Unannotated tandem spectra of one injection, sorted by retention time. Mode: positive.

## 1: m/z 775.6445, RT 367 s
<peaks>
mz:775.6420 int:1606
mz:755.5430 int:380
mz:717.5879 int:10000
mz:184.0725 int:2246
</peaks>

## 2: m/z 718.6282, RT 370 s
<peaks>
mz:716.3031 int:402
mz:700.5815 int:704
mz:185.0752 int:2590
mz:184.0725 int:10000
</peaks>

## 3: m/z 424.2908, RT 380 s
<peaks>
mz:419.3291 int:643
mz:350.3418 int:2090
mz:333.2960 int:498
mz:301.1427 int:10000
mz:239.1403 int:464
mz:149.0232 int:1068
mz:101.0596 int:638
</peaks>

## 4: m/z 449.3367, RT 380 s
<peaks>
mz:449.3351 int:2225
mz:424.2881 int:662
mz:371.1973 int:420
mz:350.3392 int:986
mz:301.1418 int:4089
mz:149.0255 int:380
mz:59.0630 int:10000
</peaks>

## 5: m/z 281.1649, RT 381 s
<peaks>
mz:281.1643 int:1030
mz:207.0914 int:1196
mz:206.0904 int:458
mz:151.0271 int:10000
mz:150.0253 int:7905
mz:149.0221 int:6167
mz:123.0358 int:449
mz:122.0304 int:479
mz:121.0279 int:551
</peaks>

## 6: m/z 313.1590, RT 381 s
<peaks>
mz:281.2188 int:481
mz:281.1685 int:948
mz:281.1548 int:330
mz:207.0913 int:1170
mz:206.0903 int:527
mz:205.0876 int:1190
mz:151.0277 int:9209
mz:150.0270 int:8271
mz:149.0224 int:10000
mz:91.0547 int:2559
</peaks>

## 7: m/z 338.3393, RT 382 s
<peaks>
mz:338.3376 int:3218
mz:313.1531 int:2791
mz:207.0911 int:1924
mz:151.0279 int:5469
mz:150.0255 int:5142
mz:149.0235 int:10000
mz:101.0613 int:2776
mz:60.0835 int:2227
mz:60.0663 int:1449
mz:59.0632 int:6538
</peaks>

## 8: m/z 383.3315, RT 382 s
<peaks>
mz:383.3337 int:10000
mz:338.3413 int:4626
mz:338.2153 int:3135
mz:313.1446 int:1404
mz:301.1401 int:4993
mz:281.1641 int:1375
mz:205.0867 int:1469
mz:151.0265 int:3428
mz:150.0246 int:1816
mz:149.0230 int:5161
</peaks>

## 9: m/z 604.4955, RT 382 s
<peaks>
mz:604.4891 int:6353
mz:596.4833 int:4988
mz:579.4598 int:2510
mz:561.4668 int:1096
mz:561.4417 int:1080
mz:391.2865 int:5767
mz:309.1683 int:2734
mz:225.1108 int:2000
mz:207.1026 int:2046
mz:149.0221 int:10000
</peaks>

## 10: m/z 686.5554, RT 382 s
<peaks>
mz:686.5515 int:6025
mz:604.4894 int:9780
mz:596.4898 int:4617
mz:579.4554 int:1980
mz:523.4686 int:3140
mz:391.2822 int:10000
mz:334.2008 int:1674
mz:309.1721 int:1805
mz:279.1609 int:3374
mz:149.0227 int:5674
</peaks>

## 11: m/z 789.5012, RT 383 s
<peaks>
mz:789.4999 int:1724
mz:764.5435 int:3203
mz:579.5342 int:10000
</peaks>

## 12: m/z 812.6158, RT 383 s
<peaks>
mz:789.4924 int:5674
mz:764.5390 int:4211
mz:579.5336 int:10000
</peaks>

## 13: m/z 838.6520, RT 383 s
<peaks>
mz:838.6616 int:707
mz:812.6169 int:960
mz:789.5650 int:302
mz:789.5000 int:4634
mz:764.5433 int:3596
mz:579.5305 int:10000
</peaks>

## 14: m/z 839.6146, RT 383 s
<peaks>
mz:812.6249 int:302
mz:812.5939 int:606
mz:789.5043 int:4021
mz:764.5388 int:3540
mz:579.5322 int:10000
</peaks>

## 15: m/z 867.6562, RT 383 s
<peaks>
mz:867.6553 int:2089
mz:839.6423 int:917
mz:839.6021 int:718
mz:838.6607 int:706
mz:838.6302 int:599
mz:812.6276 int:600
mz:809.6017 int:10000
mz:789.4957 int:2810
mz:764.5435 int:2358
mz:579.5334 int:6016
</peaks>

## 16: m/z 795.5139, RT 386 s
<peaks>
mz:778.5582 int:1997
mz:579.5325 int:10000
</peaks>

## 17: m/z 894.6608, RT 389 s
<peaks>
mz:894.6675 int:1187
mz:836.6130 int:5615
mz:822.5231 int:10000
</peaks>

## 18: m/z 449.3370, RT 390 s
<peaks>
mz:449.3401 int:2001
mz:413.2658 int:10000
mz:366.2639 int:618
mz:301.1401 int:1804
mz:59.0629 int:5342
</peaks>

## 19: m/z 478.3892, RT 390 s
<peaks>
mz:478.3889 int:1951
mz:449.3402 int:2301
mz:413.2638 int:8389
mz:366.2652 int:324
mz:301.1411 int:1428
mz:88.1126 int:10000
</peaks>

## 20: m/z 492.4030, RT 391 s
<peaks>
mz:492.4019 int:630
mz:478.3863 int:4133
mz:449.3373 int:3953
mz:413.2654 int:10000
mz:366.2658 int:546
mz:301.1490 int:785
mz:301.1343 int:565
mz:102.1261 int:4255
</peaks>

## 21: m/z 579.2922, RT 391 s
<peaks>
mz:579.2918 int:1187
mz:492.3997 int:629
mz:478.3857 int:2678
mz:475.3000 int:441
mz:449.3394 int:2147
mz:413.2621 int:6099
mz:301.1406 int:10000
</peaks>

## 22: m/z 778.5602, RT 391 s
<peaks>
mz:579.5338 int:10000
mz:579.2933 int:531
mz:492.4041 int:302
mz:478.3855 int:1088
mz:449.3332 int:509
mz:413.2665 int:2416
mz:301.1404 int:6494
</peaks>

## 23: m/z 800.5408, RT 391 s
<peaks>
mz:800.5345 int:2590
mz:778.5541 int:964
mz:593.5510 int:638
mz:579.5341 int:10000
mz:579.2886 int:422
mz:478.3890 int:603
mz:449.3401 int:363
mz:413.2675 int:1577
mz:301.1413 int:3096
mz:222.0109 int:597
</peaks>

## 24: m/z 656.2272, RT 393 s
<peaks>
mz:656.2286 int:1255
mz:591.3760 int:309
mz:546.4853 int:10000
mz:546.3959 int:1918
mz:529.3661 int:354
mz:237.0785 int:1426
</peaks>

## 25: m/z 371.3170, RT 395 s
<peaks>
mz:371.3147 int:1932
mz:354.3609 int:1103
mz:354.2847 int:798
mz:354.2510 int:5557
mz:337.2231 int:10000
mz:335.1232 int:4087
mz:309.2252 int:2168
mz:203.1263 int:1014
mz:175.1294 int:1132
mz:59.0623 int:3916
</peaks>

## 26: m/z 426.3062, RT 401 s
<peaks>
mz:413.2640 int:10000
mz:409.2779 int:1034
mz:391.2887 int:1327
mz:301.1418 int:466
mz:149.0224 int:762
mz:101.0608 int:429
</peaks>

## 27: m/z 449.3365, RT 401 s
<peaks>
mz:449.3390 int:2900
mz:426.2857 int:1025
mz:413.2619 int:8184
mz:409.2754 int:674
mz:391.2811 int:593
mz:301.1463 int:318
mz:149.0249 int:328
mz:59.0633 int:10000
</peaks>

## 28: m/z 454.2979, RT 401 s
<peaks>
mz:454.3013 int:1813
mz:449.3399 int:4507
mz:426.3111 int:692
mz:413.2651 int:10000
mz:409.2769 int:934
mz:391.2805 int:793
mz:301.1419 int:526
mz:101.0615 int:427
</peaks>

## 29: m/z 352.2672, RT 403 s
<peaks>
mz:335.2066 int:1415
mz:307.2094 int:556
mz:233.1736 int:782
mz:203.1266 int:786
mz:175.1344 int:804
mz:173.1162 int:657
mz:115.0744 int:1058
mz:87.0447 int:883
mz:74.0980 int:10000
mz:59.0521 int:1581
</peaks>

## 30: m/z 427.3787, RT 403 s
<peaks>
mz:427.3769 int:493
mz:410.2856 int:1449
mz:352.3568 int:10000
mz:352.2345 int:5894
mz:335.2031 int:548
mz:203.1259 int:1160
</peaks>

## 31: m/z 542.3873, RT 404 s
<peaks>
mz:542.3859 int:10000
mz:525.3611 int:2607
mz:427.3621 int:460
mz:427.3059 int:2766
mz:427.2361 int:455
mz:410.2816 int:1323
mz:352.3528 int:2457
mz:352.2314 int:984
mz:203.1276 int:640
mz:101.0593 int:449
</peaks>

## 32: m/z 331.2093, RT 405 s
<peaks>
mz:331.2083 int:10000
mz:314.1477 int:532
mz:313.2730 int:531
mz:313.2374 int:597
mz:313.2223 int:630
mz:313.1548 int:2473
mz:205.0826 int:1354
mz:197.1555 int:474
mz:150.0274 int:643
mz:149.0228 int:8203
</peaks>

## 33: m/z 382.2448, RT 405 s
<peaks>
mz:382.2482 int:1975
mz:331.2098 int:10000
mz:314.1436 int:1077
mz:313.1778 int:603
mz:313.1565 int:1068
mz:205.0886 int:1022
mz:149.0222 int:2700
mz:115.0761 int:1404
mz:87.0453 int:1008
mz:59.0503 int:996
</peaks>

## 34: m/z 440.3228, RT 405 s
<peaks>
mz:382.2768 int:2343
mz:382.2476 int:4373
mz:331.2106 int:10000
mz:313.1378 int:1219
mz:289.1992 int:1275
mz:231.1579 int:1219
mz:205.0858 int:1409
mz:203.1271 int:1254
mz:149.0243 int:2402
mz:87.0443 int:1210
</peaks>

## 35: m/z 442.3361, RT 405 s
<peaks>
mz:442.3395 int:5088
mz:440.3203 int:3972
mz:440.2873 int:6289
mz:425.3147 int:5010
mz:382.2846 int:2859
mz:382.2463 int:3601
mz:331.2086 int:10000
mz:175.1320 int:2285
mz:149.0223 int:1648
mz:59.0501 int:2489
</peaks>

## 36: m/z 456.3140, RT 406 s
<peaks>
mz:456.3151 int:2208
mz:442.3362 int:6040
mz:440.3245 int:2837
mz:440.2833 int:10000
mz:425.3170 int:7603
mz:425.2988 int:2869
mz:382.2751 int:2837
mz:382.2418 int:4148
mz:331.2096 int:7681
mz:175.1337 int:2683
</peaks>

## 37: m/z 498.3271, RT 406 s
<peaks>
mz:484.3646 int:2500
mz:484.3427 int:10000
mz:467.3209 int:2732
mz:442.3413 int:5605
mz:440.2927 int:7441
mz:425.3126 int:7598
mz:382.2527 int:3066
mz:331.2076 int:6230
mz:203.1318 int:1786
mz:175.1334 int:2144
</peaks>

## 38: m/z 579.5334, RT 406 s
<peaks>
mz:579.5313 int:10000
mz:498.3349 int:1875
mz:498.3051 int:372
mz:484.3454 int:2217
mz:442.3397 int:845
mz:440.3187 int:621
mz:440.2848 int:933
mz:425.3092 int:1094
mz:331.2107 int:570
mz:301.1408 int:8877
</peaks>

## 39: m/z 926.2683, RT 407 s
<peaks>
mz:924.2662 int:671
mz:699.4916 int:10000
mz:691.4109 int:1527
mz:601.5187 int:3567
mz:579.5335 int:8115
mz:579.2869 int:649
mz:498.3212 int:644
mz:429.0755 int:559
mz:413.2653 int:5635
mz:301.1414 int:3706
</peaks>

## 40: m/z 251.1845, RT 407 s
<peaks>
mz:177.0580 int:507
mz:149.0217 int:6113
mz:139.0437 int:1348
mz:121.0320 int:2096
mz:117.0884 int:619
mz:59.0516 int:10000
mz:57.0368 int:432
</peaks>

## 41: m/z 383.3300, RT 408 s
<peaks>
mz:383.3294 int:10000
mz:380.2733 int:1768
mz:380.2329 int:475
mz:366.2610 int:1792
mz:366.2104 int:420
mz:337.2127 int:617
mz:301.1411 int:4854
mz:279.0999 int:501
mz:195.1210 int:290
mz:149.0246 int:469
</peaks>

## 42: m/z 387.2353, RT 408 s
<peaks>
mz:387.2341 int:3071
mz:383.3298 int:10000
mz:383.2755 int:561
mz:383.2373 int:493
mz:380.2740 int:1147
mz:366.2646 int:1025
mz:301.1402 int:3994
mz:279.0924 int:409
</peaks>

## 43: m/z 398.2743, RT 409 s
<peaks>
mz:387.2772 int:683
mz:387.2289 int:10000
mz:387.1964 int:2225
mz:383.3288 int:9956
mz:383.2776 int:964
mz:380.2684 int:1238
mz:366.2752 int:614
mz:366.2581 int:823
mz:301.1413 int:4475
mz:173.1261 int:626
</peaks>

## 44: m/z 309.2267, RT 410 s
<peaks>
mz:309.2273 int:4387
mz:215.1244 int:10000
mz:196.0049 int:560
mz:175.1287 int:529
mz:172.9879 int:2141
mz:167.9814 int:469
mz:155.0817 int:640
mz:149.9709 int:2484
mz:59.0603 int:1200
mz:59.0504 int:2334
</peaks>

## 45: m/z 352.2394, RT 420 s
<peaks>
mz:335.2074 int:1155
mz:233.1731 int:654
mz:203.1252 int:693
mz:175.1321 int:1019
mz:115.0756 int:1179
mz:101.0589 int:745
mz:87.0456 int:1042
mz:74.0981 int:10000
mz:59.0623 int:920
mz:59.0528 int:1303
</peaks>

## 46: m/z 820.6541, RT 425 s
<peaks>
mz:820.6521 int:2292
mz:762.5994 int:10000
mz:610.5875 int:2117
mz:184.0728 int:1259
</peaks>

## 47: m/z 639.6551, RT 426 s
<peaks>
mz:552.5333 int:2284
mz:534.5234 int:5656
mz:516.5098 int:478
mz:282.2778 int:312
mz:264.2688 int:2101
mz:88.1128 int:10000
</peaks>

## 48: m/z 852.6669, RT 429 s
<peaks>
mz:852.6668 int:2878
mz:575.5204 int:2019
mz:574.5165 int:10000
mz:301.1401 int:592
</peaks>

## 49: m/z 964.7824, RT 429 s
<peaks>
mz:964.7958 int:3599
mz:852.6650 int:1073
mz:574.5168 int:10000
mz:413.2655 int:1234
</peaks>

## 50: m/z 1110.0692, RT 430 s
<peaks>
mz:1110.0753 int:10000
mz:964.7939 int:4126
mz:852.6722 int:252
mz:742.5358 int:516
mz:574.5177 int:6597
mz:558.5427 int:5449
mz:413.2664 int:933
</peaks>

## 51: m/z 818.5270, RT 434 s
<peaks>
mz:818.5238 int:3677
mz:776.5093 int:820
mz:758.5010 int:9141
mz:742.5371 int:10000
mz:715.4596 int:1454
mz:699.4941 int:1448
mz:601.5166 int:1426
mz:579.5349 int:1276
mz:463.2133 int:364
</peaks>

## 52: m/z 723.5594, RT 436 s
<peaks>
mz:723.5633 int:9160
mz:582.5430 int:10000
mz:581.5410 int:1761
mz:580.5388 int:2384
</peaks>

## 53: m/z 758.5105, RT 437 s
<peaks>
mz:758.5065 int:8198
mz:723.5632 int:8975
mz:715.4650 int:710
mz:582.5419 int:10000
mz:581.5412 int:1744
mz:580.5396 int:2421
</peaks>

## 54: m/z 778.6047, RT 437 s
<peaks>
mz:778.6083 int:8193
mz:758.5073 int:10000
mz:743.6249 int:429
mz:723.5642 int:3420
mz:720.5565 int:1340
mz:715.4645 int:937
mz:582.5425 int:3142
mz:581.5311 int:429
mz:580.5462 int:741
mz:579.5339 int:3274
</peaks>

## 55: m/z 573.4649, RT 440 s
<peaks>
mz:573.4650 int:10000
mz:556.3885 int:110
mz:538.4903 int:162
mz:426.3510 int:136
mz:426.3263 int:265
mz:425.3260 int:192
mz:412.3506 int:150
mz:356.2875 int:249
mz:295.1557 int:120
mz:59.0628 int:1702
</peaks>

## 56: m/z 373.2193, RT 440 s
<peaks>
mz:373.2171 int:10000
mz:340.2473 int:536
mz:327.1845 int:75
mz:289.9545 int:71
mz:201.0946 int:177
mz:135.0802 int:97
mz:59.0631 int:803
</peaks>

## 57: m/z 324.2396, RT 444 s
<peaks>
mz:324.2411 int:1553
mz:313.1645 int:749
mz:313.1447 int:1554
mz:308.2094 int:1177
mz:289.1972 int:1227
mz:273.1634 int:4470
mz:205.0826 int:1711
mz:149.0226 int:10000
mz:115.0739 int:1565
mz:59.0506 int:804
</peaks>

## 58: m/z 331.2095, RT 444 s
<peaks>
mz:331.2064 int:10000
mz:324.3284 int:2651
mz:324.2285 int:1899
mz:313.1444 int:969
mz:308.1204 int:972
mz:307.2036 int:1433
mz:289.2014 int:1024
mz:273.1679 int:4121
mz:205.0819 int:954
mz:149.0229 int:5806
</peaks>

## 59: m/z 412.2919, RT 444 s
<peaks>
mz:412.2870 int:10000
mz:396.2560 int:5151
mz:395.2618 int:7407
mz:382.2744 int:3506
mz:382.2358 int:2708
mz:337.2221 int:3201
mz:331.2083 int:7300
mz:175.1285 int:2289
mz:87.0449 int:2004
mz:59.0512 int:2727
</peaks>

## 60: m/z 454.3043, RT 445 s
<peaks>
mz:454.3052 int:10000
mz:442.3354 int:4976
mz:440.2970 int:8066
mz:425.3096 int:8506
mz:413.2680 int:9775
mz:412.2914 int:3250
mz:396.2543 int:2220
mz:395.2654 int:3003
mz:175.1315 int:2546
mz:101.0594 int:1577
</peaks>

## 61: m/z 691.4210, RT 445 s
<peaks>
mz:691.4164 int:1102
mz:492.4048 int:699
mz:454.2969 int:2089
mz:442.3360 int:891
mz:440.3114 int:482
mz:440.2804 int:681
mz:425.3094 int:1054
mz:413.2650 int:10000
mz:396.2579 int:381
mz:301.1399 int:2795
</peaks>

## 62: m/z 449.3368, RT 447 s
<peaks>
mz:449.3382 int:1351
mz:391.2809 int:2277
mz:279.1584 int:537
mz:167.0323 int:663
mz:149.0229 int:10000
mz:59.0623 int:3660
</peaks>

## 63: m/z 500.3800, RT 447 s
<peaks>
mz:500.3754 int:3843
mz:483.3481 int:2225
mz:449.3403 int:8052
mz:391.2809 int:4446
mz:279.1580 int:1730
mz:233.1738 int:848
mz:175.1352 int:938
mz:167.0327 int:786
mz:149.0225 int:10000
mz:59.0515 int:807
</peaks>

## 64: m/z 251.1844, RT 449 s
<peaks>
mz:251.1846 int:10000
mz:233.1159 int:1024
mz:205.1227 int:510
mz:177.0556 int:1562
mz:175.1323 int:916
mz:149.0586 int:1472
mz:149.0229 int:8804
mz:121.0282 int:1130
mz:117.0940 int:499
mz:59.0513 int:5713
</peaks>

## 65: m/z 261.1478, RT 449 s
<peaks>
mz:251.1860 int:10000
mz:251.1293 int:2156
mz:205.1266 int:1071
mz:196.0181 int:1009
mz:178.0478 int:997
mz:177.0521 int:1563
mz:175.1323 int:989
mz:158.0107 int:1040
mz:149.0230 int:4626
mz:98.9770 int:983
</peaks>

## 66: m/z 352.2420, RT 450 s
<peaks>
mz:335.2057 int:1020
mz:261.1241 int:3569
mz:251.1875 int:748
mz:233.1732 int:505
mz:203.1267 int:663
mz:175.1339 int:663
mz:115.0752 int:1062
mz:87.0452 int:786
mz:74.0980 int:10000
mz:59.0522 int:889
</peaks>

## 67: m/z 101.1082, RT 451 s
<peaks>
mz:101.1080 int:5972
mz:60.0459 int:1355
mz:59.0625 int:10000
mz:55.0567 int:741
</peaks>

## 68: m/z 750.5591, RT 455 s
<peaks>
mz:750.5579 int:10000
mz:748.1656 int:161
mz:721.5087 int:1057
mz:88.1132 int:1031
</peaks>

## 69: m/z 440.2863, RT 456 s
<peaks>
mz:423.2630 int:358
mz:354.2813 int:442
mz:354.2571 int:967
mz:354.2391 int:336
mz:337.2235 int:1833
mz:203.1306 int:558
mz:181.0519 int:427
mz:175.1334 int:447
mz:149.0230 int:10000
mz:87.0446 int:473
</peaks>

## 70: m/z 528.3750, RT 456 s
<peaks>
mz:528.3686 int:3838
mz:511.3390 int:1039
mz:440.2849 int:6714
mz:354.2483 int:2339
mz:337.2257 int:4333
mz:309.2378 int:977
mz:261.1600 int:748
mz:233.1704 int:848
mz:175.1255 int:757
mz:149.0242 int:10000
</peaks>

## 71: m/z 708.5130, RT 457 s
<peaks>
mz:708.5145 int:10000
mz:663.4553 int:3000
mz:528.3743 int:3796
mz:511.3617 int:1553
mz:440.3153 int:3801
mz:440.2799 int:3577
mz:354.2414 int:1816
mz:337.2190 int:2620
mz:221.1414 int:1149
mz:149.0225 int:4182
</peaks>

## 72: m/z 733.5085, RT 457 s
<peaks>
mz:733.5107 int:8872
mz:708.5362 int:3091
mz:708.5065 int:10000
mz:663.4564 int:7617
mz:607.3909 int:3118
mz:528.3685 int:3916
mz:495.2748 int:2365
mz:440.2875 int:7217
mz:149.0242 int:2961
mz:71.0608 int:3906
</peaks>

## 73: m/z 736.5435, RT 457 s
<peaks>
mz:736.5414 int:10000
mz:733.5536 int:600
mz:733.5273 int:408
mz:733.4899 int:865
mz:708.5116 int:1875
mz:663.4658 int:565
mz:528.3708 int:1089
mz:440.2884 int:801
mz:337.2219 int:452
mz:74.0974 int:1648
</peaks>

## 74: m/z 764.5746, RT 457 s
<peaks>
mz:764.5698 int:8789
mz:751.5615 int:10000
mz:736.5388 int:608
mz:663.4533 int:377
mz:579.5330 int:2179
mz:102.1285 int:1066
</peaks>

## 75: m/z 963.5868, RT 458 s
<peaks>
mz:963.5887 int:2316
mz:794.5811 int:2695
mz:791.6336 int:10000
mz:790.6315 int:7510
mz:764.5811 int:757
mz:764.5528 int:509
mz:751.5670 int:928
mz:685.4302 int:4155
mz:184.0740 int:638
mz:132.1381 int:848
</peaks>

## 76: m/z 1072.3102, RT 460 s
<peaks>
mz:1072.3107 int:10000
mz:1037.2766 int:653
mz:664.4563 int:606
mz:503.1060 int:532
mz:498.3356 int:6816
mz:445.1223 int:1221
mz:429.0893 int:1066
mz:371.1028 int:1533
mz:355.0722 int:1383
mz:299.0636 int:456
</peaks>

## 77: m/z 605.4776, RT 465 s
<peaks>
mz:605.4737 int:9072
mz:600.5101 int:10000
mz:583.4070 int:344
mz:467.4087 int:420
mz:439.3800 int:2686
mz:411.3476 int:458
mz:383.3158 int:4087
mz:355.2871 int:554
</peaks>

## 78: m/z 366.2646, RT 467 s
<peaks>
mz:366.2618 int:1221
mz:301.1423 int:2385
mz:88.1129 int:10000
</peaks>

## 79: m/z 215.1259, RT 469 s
<peaks>
mz:215.1254 int:4055
mz:173.1353 int:654
mz:172.9826 int:773
mz:154.9754 int:900
mz:149.9706 int:1614
mz:132.1382 int:10000
mz:131.9609 int:1699
mz:131.0800 int:414
mz:127.0808 int:764
mz:113.9519 int:676
</peaks>

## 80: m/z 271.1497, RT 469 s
<peaks>
mz:271.1505 int:10000
mz:215.1320 int:2087
mz:215.1199 int:6914
mz:197.0811 int:1027
mz:173.1238 int:1685
mz:173.0950 int:2166
mz:172.9843 int:2371
mz:154.9817 int:2505
mz:149.9678 int:4189
mz:132.1385 int:7490
</peaks>

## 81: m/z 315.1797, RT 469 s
<peaks>
mz:315.1768 int:6807
mz:271.1503 int:10000
mz:270.9661 int:1323
mz:215.1336 int:3391
mz:215.1167 int:2822
mz:172.9960 int:727
mz:172.9860 int:765
mz:149.9692 int:984
mz:132.1425 int:677
mz:59.0615 int:1247
</peaks>

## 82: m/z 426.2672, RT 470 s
<peaks>
mz:426.2658 int:1521
mz:409.2907 int:1044
mz:409.2702 int:1177
mz:337.2086 int:994
mz:337.1938 int:600
mz:331.2094 int:10000
mz:217.1467 int:557
mz:175.1334 int:531
mz:159.1032 int:525
mz:101.0603 int:1362
</peaks>

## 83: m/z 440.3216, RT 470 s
<peaks>
mz:440.3193 int:2793
mz:426.3759 int:743
mz:426.3237 int:844
mz:426.3003 int:3542
mz:426.2643 int:1384
mz:409.2775 int:3862
mz:337.2175 int:2278
mz:331.2092 int:10000
mz:217.1454 int:795
mz:87.0450 int:889
</peaks>

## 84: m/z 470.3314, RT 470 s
<peaks>
mz:470.3323 int:6309
mz:453.3006 int:2871
mz:440.3171 int:2986
mz:440.2880 int:4287
mz:426.3067 int:4402
mz:426.2711 int:1533
mz:409.2841 int:4341
mz:337.2218 int:1376
mz:331.2094 int:10000
mz:175.1335 int:996
</peaks>

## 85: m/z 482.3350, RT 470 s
<peaks>
mz:470.3382 int:4963
mz:470.3095 int:2218
mz:453.3105 int:4141
mz:440.3123 int:4783
mz:440.2813 int:4602
mz:426.3027 int:5947
mz:409.2769 int:4272
mz:337.2179 int:1953
mz:331.2043 int:10000
mz:175.1346 int:1669
</peaks>

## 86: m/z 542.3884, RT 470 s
<peaks>
mz:542.3831 int:10000
mz:492.4001 int:7036
mz:482.3743 int:3284
mz:482.3452 int:4258
mz:482.3166 int:6904
mz:475.2977 int:4385
mz:470.3267 int:8506
mz:426.2922 int:4189
mz:409.2889 int:3281
mz:331.2104 int:7417
</peaks>

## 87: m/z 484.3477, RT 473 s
<peaks>
mz:484.3470 int:10000
mz:467.3234 int:3086
mz:382.2637 int:9731
mz:365.2157 int:821
mz:231.1604 int:844
mz:217.1408 int:701
mz:203.1265 int:620
mz:175.1305 int:619
mz:149.0216 int:1843
mz:101.0588 int:858
</peaks>

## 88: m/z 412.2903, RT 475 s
<peaks>
mz:412.2890 int:3652
mz:395.2638 int:2627
mz:391.2835 int:3286
mz:367.2658 int:310
mz:279.1584 int:887
mz:175.1325 int:551
mz:167.0343 int:778
mz:149.0229 int:10000
mz:87.0448 int:357
mz:59.0517 int:485
</peaks>

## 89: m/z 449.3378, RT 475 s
<peaks>
mz:449.3354 int:7397
mz:412.2896 int:2759
mz:395.2641 int:2029
mz:391.2848 int:703
mz:59.0627 int:10000
</peaks>

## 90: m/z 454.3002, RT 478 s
<peaks>
mz:454.3007 int:8379
mz:437.2710 int:383
mz:413.2661 int:10000
mz:383.3299 int:9038
mz:383.2503 int:483
mz:301.1402 int:4207
mz:217.1432 int:357
mz:101.0601 int:626
</peaks>

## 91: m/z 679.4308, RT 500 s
<peaks>
mz:679.4270 int:10000
mz:623.3668 int:3511
mz:614.5707 int:1750
mz:614.4184 int:757
mz:579.5334 int:5488
mz:567.3044 int:3433
mz:511.2418 int:8481
mz:455.1806 int:1235
mz:341.3045 int:749
mz:327.2889 int:2554
</peaks>

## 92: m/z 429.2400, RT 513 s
<peaks>
mz:429.2367 int:10000
mz:371.3170 int:373
mz:371.2592 int:353
mz:371.1992 int:5283
mz:371.1579 int:1047
mz:366.2622 int:8447
mz:366.1993 int:396
mz:354.3691 int:389
mz:313.2088 int:449
mz:279.0920 int:1577
</peaks>

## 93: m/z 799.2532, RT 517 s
<peaks>
mz:799.2448 int:794
mz:758.2206 int:10000
mz:568.5670 int:2505
mz:503.1079 int:1095
mz:429.0923 int:659
mz:415.0381 int:383
mz:359.0293 int:733
mz:355.0713 int:462
mz:299.0631 int:1274
</peaks>

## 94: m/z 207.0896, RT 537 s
<peaks>
mz:183.9737 int:10000
mz:165.9658 int:4375
mz:160.9612 int:4431
mz:151.0256 int:3696
mz:142.9473 int:1740
mz:133.0645 int:1678
mz:124.9504 int:976
mz:124.9387 int:3252
mz:121.9865 int:2142
mz:121.9750 int:4285
</peaks>

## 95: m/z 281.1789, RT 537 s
<peaks>
mz:207.0913 int:1320
mz:206.0892 int:666
mz:151.0282 int:10000
mz:150.0260 int:8110
mz:149.0228 int:5835
mz:123.0334 int:302
mz:122.0317 int:347
mz:121.0285 int:370
</peaks>

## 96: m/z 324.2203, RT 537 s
<peaks>
mz:307.2116 int:969
mz:307.1783 int:635
mz:289.2013 int:1608
mz:281.1622 int:2368
mz:207.0897 int:2190
mz:206.0892 int:686
mz:151.0278 int:10000
mz:150.0267 int:8491
mz:149.0222 int:5884
mz:115.0765 int:1307
</peaks>

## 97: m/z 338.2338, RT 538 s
<peaks>
mz:324.3273 int:5669
mz:324.2215 int:5234
mz:307.2138 int:1644
mz:289.1980 int:1630
mz:151.0263 int:2263
mz:149.0211 int:1852
mz:101.0614 int:2925
mz:60.0829 int:2128
mz:60.0646 int:1627
mz:59.0624 int:10000
</peaks>

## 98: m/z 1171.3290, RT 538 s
<peaks>
mz:1171.3220 int:1780
mz:764.5528 int:6416
mz:579.5305 int:10000
mz:338.3432 int:421
mz:338.2203 int:458
</peaks>

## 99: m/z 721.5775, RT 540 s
<peaks>
mz:721.5722 int:10000
mz:626.6109 int:7305
mz:580.5400 int:350
mz:451.2171 int:404
mz:397.2748 int:1080
</peaks>

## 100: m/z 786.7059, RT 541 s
<peaks>
mz:786.6997 int:2213
mz:721.5699 int:9619
mz:721.4881 int:10000
mz:626.6115 int:1376
mz:580.5387 int:350
mz:451.2209 int:363
mz:397.2740 int:718
mz:207.9979 int:611
</peaks>

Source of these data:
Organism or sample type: Mus musculus
Method: QTOF positive mode
Run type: standard
Material: lipid standards
Project: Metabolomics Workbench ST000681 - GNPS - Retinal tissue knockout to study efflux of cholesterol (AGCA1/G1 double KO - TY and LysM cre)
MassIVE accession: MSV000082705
